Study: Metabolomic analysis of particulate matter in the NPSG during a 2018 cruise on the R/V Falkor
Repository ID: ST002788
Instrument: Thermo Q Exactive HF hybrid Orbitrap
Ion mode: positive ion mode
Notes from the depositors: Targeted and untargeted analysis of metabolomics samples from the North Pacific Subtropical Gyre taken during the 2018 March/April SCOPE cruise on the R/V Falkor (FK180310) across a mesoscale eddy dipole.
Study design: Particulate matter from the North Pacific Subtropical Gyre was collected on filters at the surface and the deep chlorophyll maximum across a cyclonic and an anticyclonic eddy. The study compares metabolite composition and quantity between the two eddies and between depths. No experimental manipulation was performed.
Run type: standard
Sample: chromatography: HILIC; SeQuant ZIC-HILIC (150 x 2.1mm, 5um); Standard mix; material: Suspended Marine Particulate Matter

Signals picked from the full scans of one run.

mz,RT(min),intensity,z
130.065,4.79,5.6e4,-
94.066,4.80,1.5e5,-
96.045,4.80,5.8e4,-
184.119,4.80,5.0e4,-
189.113,4.80,4.4e4,-
219.142,4.82,1.4e5,-
215.106,4.82,1.1e5,-
438.270,4.82,6.8e4,-
214.144,4.82,5.3e4,-
198.149,4.82,4.8e4,-
95.546,4.82,4.8e4,-
168.044,4.82,4.3e4,-
376.047,4.83,2.3e5,-
126.433,4.83,8.8e4,-
150.066,4.83,8.1e4,-
235.100,4.83,6.5e4,-
287.148,4.83,6.1e4,-
168.088,4.83,5.7e4,-
229.107,4.83,5.5e4,-
376.196,4.83,5.5e4,-
271.116,4.83,5.3e4,-
232.118,4.83,4.8e4,-
108.056,4.85,2.8e5,-
95.049,4.85,7.6e4,-
196.108,4.85,6.9e4,-
150.103,4.85,6.3e4,-
239.164,4.85,5.8e4,-
318.155,4.85,5.2e4,-
125.962,4.85,4.8e4,-
221.117,4.85,4.5e4,-
279.112,4.85,4.4e4,-
177.091,4.85,4.4e4,-
158.118,4.86,1.6e5,-
343.150,4.86,1.1e5,-
203.092,4.86,4.7e4,-
277.199,4.88,5.7e4,-
437.099,4.88,5.3e4,-
251.164,4.88,5.1e4,-
136.076,4.88,5.0e4,-
135.097,4.88,5.0e4,-
349.099,4.89,1.8e5,1
357.190,4.89,5.2e4,-
211.996,4.89,4.9e4,-
308.073,4.91,1.1e5,-
463.400,4.91,6.5e4,-
230.089,4.91,6.2e4,-
154.098,4.91,5.2e4,-
272.149,4.91,5.0e4,-
286.165,4.91,4.2e4,-
272.055,4.92,1.3e5,-
252.122,4.92,1.3e5,-
126.022,4.92,1.1e5,-
113.035,4.92,1.0e5,-
207.073,4.92,9.5e4,-
129.091,4.92,9.1e4,-
125.702,4.92,8.7e4,-
396.089,4.92,5.3e4,-
113.096,4.92,4.9e4,-
311.185,4.92,4.7e4,-
101.026,4.92,4.5e4,-
165.008,4.92,4.2e4,-
231.028,4.94,1.1e5,-
149.082,4.94,8.4e4,-
438.270,4.94,6.2e4,-
95.049,4.94,6.0e4,-
180.044,4.94,5.7e4,-
176.071,4.94,5.3e4,-
228.159,4.94,5.0e4,-
196.004,4.95,1.0e5,-
134.090,4.95,8.6e4,-
133.084,4.95,6.2e4,-
126.103,4.95,5.5e4,-
130.159,4.97,1.9e5,-
134.118,4.97,8.0e4,-
313.143,4.97,5.8e4,-
193.046,4.97,5.6e4,-
343.174,4.97,5.3e4,-
122.547,4.97,5.1e4,-
177.091,4.97,4.5e4,-
185.165,4.97,4.5e4,-
125.090,4.97,4.3e4,-
235.074,4.98,6.7e4,-
180.096,4.98,6.0e4,-
294.155,4.98,5.9e4,-
145.979,4.98,5.4e4,-
327.180,4.98,5.2e4,-
295.190,4.98,5.1e4,-
182.108,4.98,5.0e4,-
153.102,4.98,4.8e4,-
289.164,4.98,4.7e4,-
159.117,4.98,4.2e4,-
332.170,5.00,5.9e4,-
165.127,5.00,5.4e4,-
434.238,5.00,5.0e4,-
183.160,5.00,4.7e4,-
338.181,5.00,4.2e4,-
366.212,5.01,8.8e4,-
220.118,5.01,6.0e4,-
224.128,5.01,5.0e4,-
267.121,5.01,4.1e4,-
167.118,5.01,4.1e4,-
325.201,5.03,6.1e4,-
378.249,5.03,5.5e4,-
450.270,5.03,4.6e4,-
95.049,5.05,8.0e4,-
396.223,5.05,5.6e4,-
284.295,5.08,5.2e4,-
318.155,5.09,4.5e4,-
173.081,5.09,4.3e4,-
251.164,5.11,4.5e4,-
149.133,5.11,4.4e4,-
424.254,5.12,5.9e4,-
225.123,5.12,4.5e4,-
167.154,5.12,4.5e4,-
228.159,5.12,4.4e4,-
273.968,5.14,1.4e5,-
107.049,5.14,6.3e4,-
154.098,5.14,5.1e4,-
129.066,5.14,4.9e4,-
312.910,5.14,4.9e4,-
264.180,5.18,5.6e4,-
101.026,5.18,4.6e4,-
126.103,5.18,4.3e4,-
103.055,5.20,8.7e4,-
179.143,5.20,4.9e4,-
95.546,5.20,4.3e4,-
127.075,5.21,1.8e5,-
414.989,5.21,7.6e4,-
357.190,5.21,5.2e4,-
331.175,5.21,4.7e4,-
183.113,5.21,4.3e4,-
360.238,5.21,4.2e4,-
199.180,5.23,6.9e4,-
192.123,5.24,1.4e5,-
97.040,5.24,5.5e4,-
122.547,5.24,4.7e4,-
167.089,5.26,7.1e4,-
294.154,5.26,5.0e4,-
113.096,5.27,5.6e4,-
137.071,5.27,4.9e4,-
277.199,5.29,4.9e4,-
234.918,5.29,4.9e4,-
136.076,5.29,4.8e4,-
434.238,5.29,4.6e4,-
186.113,5.30,1.7e5,-
193.046,5.30,4.6e4,-
128.131,5.32,5.9e4,-
196.097,5.32,4.5e4,-
338.181,5.32,4.4e4,-
439.101,5.33,5.2e4,-
272.149,5.33,4.5e4,-
155.081,5.35,6.4e4,-
422.238,5.35,5.6e4,-
343.174,5.35,4.9e4,-
174.136,5.36,8.0e4,-
143.067,5.36,5.9e4,-
165.063,5.36,5.8e4,-
308.207,5.36,5.0e4,-
119.069,5.36,4.5e4,-
138.066,5.38,6.1e4,-
150.103,5.38,5.8e4,-
562.890,5.39,5.1e4,-
167.154,5.39,4.2e4,-
70.066,5.41,8.0e4,-
96.081,5.41,5.5e4,-
340.072,5.44,5.7e4,-
101.026,5.44,5.5e4,-
429.156,5.45,2.9e5,-
209.077,5.45,7.5e4,-
256.263,5.45,6.2e4,-
96.045,5.45,4.6e4,-
153.127,5.45,4.6e4,-
232.118,5.47,2.7e5,-
398.125,5.47,2.5e5,-
182.104,5.47,2.4e5,-
443.020,5.47,2.0e5,-
234.072,5.47,2.0e5,-
91.089,5.47,1.6e5,-
110.035,5.47,1.3e5,-
188.092,5.47,9.6e4,-
95.050,5.47,7.4e4,-
161.096,5.47,6.9e4,-
315.180,5.47,6.3e4,-
374.217,5.47,5.7e4,-
396.223,5.47,5.7e4,-
158.027,5.47,5.5e4,-
353.157,5.47,5.4e4,-
158.081,5.47,5.1e4,-
136.632,5.47,5.0e4,-
337.205,5.47,4.8e4,-
335.189,5.47,4.7e4,-
90.313,5.47,4.5e4,-
408.259,5.47,4.2e4,-
295.066,5.48,2.4e5,-
144.065,5.48,1.3e5,-
241.068,5.48,1.0e5,-
445.018,5.48,9.5e4,-
83.050,5.48,7.0e4,-
269.011,5.48,6.1e4,-
295.190,5.48,5.5e4,-
